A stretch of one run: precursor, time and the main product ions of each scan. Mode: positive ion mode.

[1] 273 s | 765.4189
89.0599 4
131.0697 1
133.0855 8
134.0878 1
137.0584 1
155.0691 1
175.0956 1
177.1114 4
217.1030 1
221.1376 1
243.1201 1
261.1295 1
283.1747 1
287.1465 1
305.1551 1
331.1729 1
349.1834 2
375.2020 1
393.2091 2
419.2291 1
437.2352 3
438.2383 1
463.2536 1
481.2619 3
482.2677 1
525.2892 3
526.2920 1
569.3124 3
570.3124 1
613.3405 1
657.3637 1
762.4081 18
762.9100 14
763.4099 7
763.9120 3
765.4164 100

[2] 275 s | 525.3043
87.0455 15
89.0600 86
111.0436 19
113.0590 17
133.0849 100
137.0579 17
155.0720 12
177.1111 23
199.0925 10
217.1033 13
233.0691 15
261.1309 17
277.0940 12
305.1547 21
321.1199 13
349.1817 26
393.2081 34
401.1932 9
437.2345 46
438.2418 14
445.2182 11
467.2307 8
481.2617 60
482.2657 17
511.2603 9

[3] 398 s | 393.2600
391.2427 12
393.2608 100

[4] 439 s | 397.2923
395.2793 15
397.2937 100

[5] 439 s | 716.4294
133.0850 18
155.0762 6
177.1117 9
184.0741 7
255.2323 31
256.2356 5
283.2620 7
349.1789 5
397.2924 7
713.4185 6
713.9282 7
714.4167 8
714.9137 6
716.4258 100

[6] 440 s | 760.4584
89.0607 8
133.0845 8
177.1118 7
184.0753 4
211.2088 3
255.2325 22
256.2333 5
283.2620 12
287.1477 3
393.2102 3
397.2949 4
437.2362 5
757.4394 10
757.9401 8
758.4464 4
760.4495 100

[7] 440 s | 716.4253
89.0614 5
133.0871 10
255.2313 25
256.2308 6
283.2605 5
481.2654 4
713.4129 10
713.9149 12
714.4218 5
716.4238 100

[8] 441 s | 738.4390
89.0584 7
131.0697 3
133.0875 12
177.1112 4
255.2316 31
256.2360 4
283.2592 9
437.2370 5
525.2924 3
569.3156 3
644.0075 4
735.1026 3
735.4266 18
735.7818 5
735.9298 9
736.1036 3
736.4372 5
738.4363 100

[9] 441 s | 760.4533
89.0602 4
133.0856 7
177.1130 9
184.0717 5
221.1389 3
255.2316 29
256.2356 6
283.2630 11
284.2676 3
305.1603 3
327.2000 3
393.2103 4
437.2375 4
481.2605 4
525.2925 4
737.4450 3
757.4443 12
757.9541 3
758.4391 7
760.4512 100

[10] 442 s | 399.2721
283.2619 18
399.2721 100

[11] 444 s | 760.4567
89.0599 4
111.0434 1
113.0608 1
133.0849 7
177.1121 4
184.0741 2
221.1408 1
255.2312 37
256.2350 8
257.2369 1
283.2629 8
284.2676 1
305.1590 2
331.1769 1
349.1852 2
393.2091 1
437.2354 3
481.2662 3
482.2636 1
507.2787 1
525.2947 2
569.3099 1
641.3272 1
757.4473 11
757.9484 11
758.4451 5
758.9390 2
760.4518 100

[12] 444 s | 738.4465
87.0452 1
89.0610 4
113.0581 2
131.0710 1
133.0856 10
137.0586 1
177.1128 3
195.1215 1
217.1043 1
239.1453 1
255.2310 33
256.2345 6
261.1280 1
283.2637 2
287.1496 1
305.1615 1
331.1714 1
349.1850 1
393.2082 2
437.2391 2
481.2573 3
525.2951 2
619.3115 1
713.9128 1
735.4312 15
735.7646 2
735.9326 8
736.1006 2
736.4315 7
738.4376 100

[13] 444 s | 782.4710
87.0455 1
89.0610 5
133.0862 13
177.1111 3
184.0726 3
221.1379 2
243.1238 1
255.2311 34
256.2354 5
261.1324 2
269.2473 2
283.1799 1
283.2639 6
284.2666 1
287.1486 2
305.1553 2
349.1832 1
371.2303 1
393.2093 2
419.2321 1
437.2357 4
481.2650 3
525.2881 3
595.3296 1
716.4184 1
738.9490 1
757.4465 1
778.7867 4
779.1204 3
779.4560 13
779.7986 3
779.9568 9
780.1308 1
780.4611 9
780.9674 3
782.4645 100

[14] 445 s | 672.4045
89.0613 8
133.0878 9
177.1121 3
184.0748 5
255.2326 58
256.2315 8
283.2620 4
284.2719 2
349.1748 3
437.2356 3
525.2860 3
669.3858 15
669.8879 11
670.3905 11
670.8923 5
672.3988 100

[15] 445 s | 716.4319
87.0463 1
89.0602 5
109.1005 1
133.0854 8
137.0600 1
155.0678 1
177.1120 2
211.2032 1
239.1497 1
255.2309 38
256.2347 9
261.1318 2
277.0940 1
283.2628 5
287.1476 1
349.1824 2
371.2261 1
375.2083 1
393.2072 1
437.2356 3
481.2648 2
525.2852 1
526.2858 2
672.4026 1
713.4150 14
713.9199 10
714.4236 5
714.9266 1
716.4260 100

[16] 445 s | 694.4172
87.0443 1
89.0591 5
113.0594 1
133.0857 10
134.0844 1
177.1125 3
211.2035 2
217.1017 1
243.1189 2
255.2319 42
256.2352 6
283.2628 2
284.2665 1
287.1478 1
349.1874 2
393.2068 1
395.2787 1
419.2341 1
437.2373 2
463.2544 1
481.2670 3
691.0695 2
691.4046 16
691.9042 10
692.4045 5
692.9128 2
694.4117 100

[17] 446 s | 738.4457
87.0458 2
89.0608 5
133.0857 10
137.0606 1
155.0682 1
177.1125 3
211.2072 1
239.1490 1
255.2324 44
256.2359 8
257.2366 1
261.1303 1
283.2632 5
284.2642 1
287.1477 2
305.1544 1
331.1800 1
349.1849 1
365.1087 1
375.2101 1
393.2110 2
395.2776 4
437.2359 3
438.2467 1
463.2487 1
481.2637 2
525.2909 1
526.3020 1
553.2711 1
735.1057 1
735.4332 16
735.9285 10
736.1113 1
736.4373 7
736.9359 5
738.4396 100

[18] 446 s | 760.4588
89.0616 4
111.0448 2
133.0860 9
137.0574 1
155.0659 1
177.1112 4
184.0728 2
199.0978 1
217.1027 1
221.1414 1
243.1228 1
255.2322 42
256.2362 7
257.2361 1
261.1345 1
283.2621 6
284.2667 2
287.1501 1
331.1755 1
349.1826 2
393.2132 2
395.2784 1
419.2242 1
427.3083 1
437.2386 2
438.2433 1
463.2538 1
481.2618 2
525.2855 2
569.3132 1
694.9045 1
757.4407 12
757.9442 9
758.4460 7
758.9417 3
760.4523 100

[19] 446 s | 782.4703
87.0443 2
89.0603 6
111.0429 1
113.0590 1
133.0865 12
137.0619 2
155.0701 2
177.1122 5
184.0718 2
211.2037 1
255.2318 41
256.2357 11
257.2385 1
261.1347 2
283.2626 6
284.2665 2
305.1568 3
393.2099 3
437.2411 2
471.3328 1
481.2658 5
515.3544 1
525.2905 3
526.2946 1
569.3096 1
663.3404 1
716.4258 2
778.7881 3
779.1263 1
779.4575 14
779.8058 1
779.9611 12
780.1299 2
780.4602 8
780.9580 3
782.4659 100

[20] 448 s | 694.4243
87.0437 2
89.0604 8
133.0846 15
134.0906 2
137.0566 2
155.0687 2
175.0957 2
177.1097 4
211.2051 3
255.2321 100
256.2350 23
257.2399 3
283.1741 2
283.2635 4
287.1510 4
393.2118 3
419.2298 2
427.3063 2
437.2359 5
463.2560 2
481.2663 2
575.2795 2
691.0616 4
691.4059 35
691.7345 2
691.9044 21
692.4078 9
692.9102 4

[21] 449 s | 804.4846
89.0616 4
131.0730 1
133.0854 13
137.0589 1
155.0695 1
177.1126 5
195.1244 1
221.1372 1
243.1270 1
255.2325 42
256.2359 9
257.2425 1
261.1308 1
283.2639 11
284.2674 2
305.1604 1
331.1790 1
349.1848 2
375.2033 1
393.2107 3
415.2595 1
437.2388 3
463.2570 1
481.2640 2
482.2693 1
525.2940 2
559.3779 1
569.3193 1
738.4406 2
779.4646 1
790.4507 1
801.4714 14
801.9747 14
802.4786 7
802.9709 3
804.4811 100

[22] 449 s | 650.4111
87.0441 2
89.0607 9
109.0654 2
133.0867 13
134.0930 2
155.0700 3
177.1133 5
184.0736 3
195.1214 3
201.1134 2
211.2040 2
243.1248 3
255.2326 100
256.2340 14
283.2675 5
287.1526 3
331.1769 3
371.2217 3
437.2296 2
625.3683 3
646.7214 3
647.0482 7
647.3795 34
647.7086 2
647.8820 22
648.3768 10

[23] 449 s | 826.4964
89.0609 4
113.0602 2
133.0861 13
177.1120 4
184.0748 2
221.1378 2
239.1464 1
255.2321 58
256.2359 9
261.1331 2
283.1741 2
283.2643 13
284.2647 2
305.1604 2
349.1860 2
375.2018 2
393.2096 2
415.2554 1
419.2285 1
437.2413 3
481.2621 3
525.2899 3
526.3000 2
527.2969 2
569.3066 2
760.4500 2
760.9605 2
782.9724 1
822.8163 3
823.4880 15
823.8232 9
823.9857 10
824.1577 5
824.4859 8
824.9924 2
826.4926 100

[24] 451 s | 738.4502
89.0607 4
133.0856 11
177.1116 3
211.2056 1
243.1235 1
255.2327 57
256.2365 11
257.2393 2
283.2637 7
331.1738 2
395.2794 1
419.2242 1
437.2404 3
481.2675 3
735.4315 18
735.7725 2
735.9375 14
736.1071 2
736.4335 7
736.9407 4
738.4419 100

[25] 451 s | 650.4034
89.0604 8
111.0445 2
133.0865 13
137.0550 2
175.0951 3
177.1085 3
199.0947 2
211.2070 4
243.1217 2
255.2328 100
256.2365 19
283.2609 6
287.1503 5
375.2047 2
437.2319 2
647.0398 3
647.3802 28
647.7158 2
647.8851 19
648.3768 10
648.8809 3

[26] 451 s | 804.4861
87.0459 2
89.0610 6
131.0707 1
133.0861 12
137.0612 1
144.0765 1
155.0700 1
177.1124 6
199.0957 1
221.1387 1
255.2323 46
256.2366 10
257.2399 2
261.1294 1
283.2643 21
284.2688 6
287.1508 2
305.1586 3
327.2029 2
349.1857 3
371.2279 2
375.1995 1
393.2133 4
437.2382 4
481.2654 4
499.3592 2
525.2887 3
569.3184 3
613.3349 1
685.3434 1
685.8563 1
801.4738 11
801.9748 12
802.4750 6
802.9771 2
804.4815 100

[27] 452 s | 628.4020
87.0448 3
89.0621 13
111.0471 3
113.0620 2
133.0847 13
134.0907 3
137.0617 3
155.0680 4
177.1111 4
211.2051 3
233.0681 3
243.1270 3
255.2332 100
256.2358 18
257.2413 3
261.1313 4
277.0955 2
287.1518 4
331.1764 2
375.1990 4
419.2245 2
437.2405 3
481.2578 4
489.2429 3
525.2897 3
602.6862 3
603.3552 5
625.3671 26
625.8675 22
626.3682 11
626.8644 2

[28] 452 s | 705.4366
89.0615 8
133.0869 6
177.1152 4
195.1293 3
217.1096 3
255.2336 100
256.2361 14
261.1283 4
283.2656 13
284.2731 3
305.1611 4
349.1885 7
393.2123 6
437.2419 7
438.2332 3
481.2712 5
525.2974 5
526.2869 3
553.7749 4
575.2903 7
672.4028 7
672.9058 7
673.4020 5
701.9200 4
702.4114 3

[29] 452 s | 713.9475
87.0439 2
89.0610 6
133.0861 22
137.0609 3
177.1131 6
195.1252 2
211.2049 3
239.1482 2
243.1241 2
255.2325 100
256.2355 17
283.2655 16
284.2677 4
287.1491 3
331.1794 3
349.1840 2
393.2117 3
437.2391 4
481.2684 2
525.2957 2

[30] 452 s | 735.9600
87.0439 2
89.0609 5
133.0868 19
155.0692 3
177.1130 8
211.2056 2
255.2330 100
256.2364 19
257.2398 2
261.1347 4
283.2643 14
287.1525 3
305.1611 3
393.2129 5
419.2302 2
437.2401 5
481.2671 3
525.2902 2
569.3073 2
733.4248 3
734.0980 4
734.4333 5

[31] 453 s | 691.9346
87.0455 2
89.0602 5
133.0864 14
155.0700 3
177.1124 6
211.2047 2
243.1259 4
255.2327 100
256.2362 12
283.2638 10
284.2655 2
305.1627 2
331.1756 2
437.2367 2
689.7431 2

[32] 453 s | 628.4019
87.0440 4
89.0621 9
111.0418 3
133.0848 12
155.0686 4
177.1142 6
211.2077 3
243.1251 4
255.2334 100
256.2381 19
277.1027 3
283.2618 7
287.1508 3
375.2046 2
625.3686 24
625.8693 17
626.3663 9
626.8839 4

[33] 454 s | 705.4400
89.0610 18
111.0434 6
133.0859 14
177.1107 5
181.0864 4
255.2328 100
256.2355 27
261.1297 5
269.2492 5
283.2638 24
305.1615 9
349.1872 9
393.2156 11
437.2347 8
481.2652 9
525.2830 6
553.2737 5
575.2876 6
647.4391 4
672.3978 12
672.8982 10
673.4005 12
701.9233 9
702.4288 7
702.9136 5
703.4103 5

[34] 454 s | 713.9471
87.0455 4
89.0615 9
133.0865 28
134.0894 3
155.0725 3
175.0977 3
177.1121 9
211.2061 3
239.1513 2
243.1240 3
255.2326 100
256.2346 17
283.1756 3
283.2647 31
284.2676 10
331.1806 2
349.1856 2
375.2007 3
393.2098 3
437.2437 3
481.2635 5
525.2925 2

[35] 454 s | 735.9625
89.0618 8
131.0719 4
133.0863 13
137.0608 4
177.1132 8
195.1253 2
211.2056 3
255.2324 100
256.2354 18
261.1319 4
283.2637 21
284.2683 6
305.1623 4
327.2080 2
331.1757 2
349.1855 4
393.2134 7
437.2415 6
481.2643 7
482.2716 2
525.2936 4
569.3208 3
597.2917 2
647.4343 3
732.4276 2
733.4272 7
733.7715 7
734.0988 13
734.4240 8

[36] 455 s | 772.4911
87.0451 5
89.0612 22
133.0867 37
137.0618 4
155.0693 3
175.0956 3
177.1135 18
184.0726 6
255.2347 18
256.2354 3
261.1335 3
283.1818 3
283.2649 100
284.2667 23
285.2755 3
305.1597 3
327.2032 7
331.1766 3
349.1850 4
371.2333 3
393.2132 7
437.2386 7
481.2702 8
499.3639 3
525.2893 4
543.3925 5
569.3199 3
641.3201 3
641.8297 3
738.9428 3
739.4415 3
750.4515 4
755.7748 3
769.4540 4
770.7617 4
772.4991 3

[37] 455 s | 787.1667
87.0453 5
89.0610 20
131.0728 6
133.0862 47
137.0610 4
177.1116 16
184.0733 33
195.1218 4
221.1400 5
239.1517 6
255.2327 5
256.2351 3
261.1306 3
269.2500 4
283.1776 9
283.2644 100
284.2670 18
305.1578 6
349.1852 10
371.2298 5
393.2117 6
415.2547 3
437.2389 8
481.2674 9
525.2931 7
543.3877 6
569.3254 3
613.3463 3
760.9589 3
764.7857 3
765.4592 3
782.9770 4
783.4729 26
783.9713 14
784.4760 6
785.4536 4

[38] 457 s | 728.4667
87.0446 4
89.0613 12
133.0864 37
134.0927 3
177.1125 21
195.1222 6
199.0988 3
239.1531 7
239.2371 3
255.2326 15
256.2373 3
261.1331 5
283.1755 6
283.2648 100
284.2678 24
305.1605 4
327.2086 3
335.1929 4
349.1844 7
371.2294 5
375.2046 3
393.2175 8
415.2583 3
419.2249 3
437.2347 6
481.2654 9
543.3926 5
632.0045 4
694.4066 3
706.4171 3
725.4457 4
726.4295 3

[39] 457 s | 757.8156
87.0456 3
89.0610 16
113.0607 4
131.0701 2
133.0863 36
137.0632 5
139.0756 2
151.0880 2
175.0961 3
177.1136 9
184.0721 5
195.1212 4
221.1365 4
239.1494 3
255.2344 15
261.1330 3
269.2493 3
283.1730 3
283.2648 100
284.2700 19
285.2762 2
305.1596 5
327.2047 3
349.1845 4
393.2134 4
419.2224 2
437.2336 3
481.2675 5
525.2877 5
543.3878 4
569.3190 4
736.1083 2

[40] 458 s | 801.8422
87.0465 5
89.0609 17
131.0718 4
133.0871 38
134.0866 3
155.0696 3
175.0972 3
177.1143 14
221.1411 2
239.1469 2
239.2411 2
255.2362 3
261.1290 3
269.2475 4
270.2540 2
283.1799 6
283.2645 100
284.2675 16
285.2697 3
305.1562 7
311.2961 3
327.2069 4
349.1863 5
371.2327 3
393.2133 7
415.2587 3
437.2384 8
459.2895 3
481.2623 8
525.2899 4
569.3193 4
587.4158 5
779.4590 3
779.8014 7
780.1339 3
798.4776 3

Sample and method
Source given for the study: food metagenome
Acquired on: maXis
Study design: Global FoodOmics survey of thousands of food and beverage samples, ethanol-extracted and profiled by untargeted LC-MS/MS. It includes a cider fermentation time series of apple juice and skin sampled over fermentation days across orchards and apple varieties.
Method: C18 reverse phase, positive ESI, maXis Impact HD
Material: food
Extract: ethanol-water
Project: GFOP - Food - Plate1-26;28
